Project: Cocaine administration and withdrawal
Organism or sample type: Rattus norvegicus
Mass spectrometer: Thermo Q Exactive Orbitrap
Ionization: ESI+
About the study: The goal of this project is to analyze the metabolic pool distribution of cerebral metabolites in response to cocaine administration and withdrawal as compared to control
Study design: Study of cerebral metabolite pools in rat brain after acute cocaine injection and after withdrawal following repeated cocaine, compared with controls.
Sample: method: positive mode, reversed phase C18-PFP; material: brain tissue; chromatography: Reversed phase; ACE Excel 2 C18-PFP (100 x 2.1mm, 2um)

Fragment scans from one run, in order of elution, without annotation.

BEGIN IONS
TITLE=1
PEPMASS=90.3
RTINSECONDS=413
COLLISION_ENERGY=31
58.3 23
61.4 234
62.2 377
72.1 999
73.2 53
90.1 41
END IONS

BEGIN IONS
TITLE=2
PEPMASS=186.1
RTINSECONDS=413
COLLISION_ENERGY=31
77.1 60
95.1 74
97.1 22
100.1 27
104.1 84
107.2 23
109.2 26
110.1 415
111.2 56
120.0 111
123.2 249
125.1 41
126.1 46
127.1 26
129.1 25
138.2 38
139.1 136
140.1 89
141.1 40
142.4 47
143.0 151
144.1 21
149.2 82
150.3 36
151.2 132
153.0 73
154.1 24
157.2 146
158.1 55
167.1 780
168.2 435
169.1 999
170.1 859
END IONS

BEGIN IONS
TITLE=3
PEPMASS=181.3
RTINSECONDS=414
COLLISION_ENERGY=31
133.2 548
134.1 999
135.1 363
136.1 43
149.0 211
152.1 90
153.1 46
154.1 50
161.1 28
162.1 67
163.1 128
164.1 54
END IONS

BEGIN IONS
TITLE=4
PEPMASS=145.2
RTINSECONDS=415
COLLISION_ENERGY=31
85.1 137
98.2 36
99.1 272
102.0 56
127.0 999
END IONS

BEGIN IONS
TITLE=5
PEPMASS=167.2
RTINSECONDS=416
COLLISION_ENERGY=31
81.2 42
95.1 30
97.3 22
105.1 64
107.2 122
109.1 40
111.0 42
120.1 999
121.1 606
122.1 51
123.1 187
124.1 62
125.1 102
130.1 21
131.2 27
132.1 31
135.0 194
136.2 32
137.6 40
138.2 120
139.1 345
140.2 52
148.1 114
149.1 792
150.1 230
END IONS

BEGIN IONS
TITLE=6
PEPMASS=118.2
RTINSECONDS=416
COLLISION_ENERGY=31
72.1 999
75.0 78
90.1 21
99.1 22
100.1 93
101.0 60
118.1 25
END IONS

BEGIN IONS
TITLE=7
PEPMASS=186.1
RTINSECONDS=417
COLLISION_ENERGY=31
74.1 20
77.1 65
95.0 103
97.2 23
100.1 24
104.1 89
109.2 20
110.2 443
111.1 50
120.1 128
121.1 21
123.2 209
125.1 52
126.1 45
138.2 49
139.1 175
140.1 97
141.1 39
142.8 248
144.0 21
146.0 27
149.2 66
150.4 25
151.2 134
153.1 51
154.0 21
157.1 169
158.2 54
167.1 842
168.2 430
169.1 999
170.1 951
END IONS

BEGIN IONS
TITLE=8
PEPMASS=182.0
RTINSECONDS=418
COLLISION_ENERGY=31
133.2 479
134.2 999
135.1 420
136.2 59
139.0 21
148.9 30
153.1 38
154.1 96
161.0 21
162.0 38
163.1 98
164.0 304
165.1 24
END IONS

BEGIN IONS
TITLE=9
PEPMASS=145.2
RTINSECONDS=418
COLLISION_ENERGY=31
85.1 158
98.2 34
99.1 286
102.1 73
127.0 999
END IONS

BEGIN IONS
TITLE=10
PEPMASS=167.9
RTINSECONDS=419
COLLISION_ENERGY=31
95.1 23
105.2 58
107.2 70
109.2 62
111.2 48
121.2 369
122.1 108
123.1 85
124.2 37
125.1 125
126.1 55
135.0 36
136.0 38
139.1 235
140.2 205
141.1 25
149.1 440
150.1 999
151.1 188
END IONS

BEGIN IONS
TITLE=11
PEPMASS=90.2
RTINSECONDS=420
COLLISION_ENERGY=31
61.3 102
62.2 464
72.0 999
73.2 83
END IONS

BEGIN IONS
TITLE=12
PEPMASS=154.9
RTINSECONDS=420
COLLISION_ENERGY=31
81.1 46
83.2 21
93.1 264
94.1 20
95.1 170
96.1 24
97.1 56
99.2 61
107.4 21
108.3 77
109.1 411
110.2 119
111.0 86
112.1 43
113.2 93
119.1 33
121.1 49
122.0 183
123.1 107
126.1 95
127.1 139
135.3 36
136.1 568
137.1 999
138.2 64
END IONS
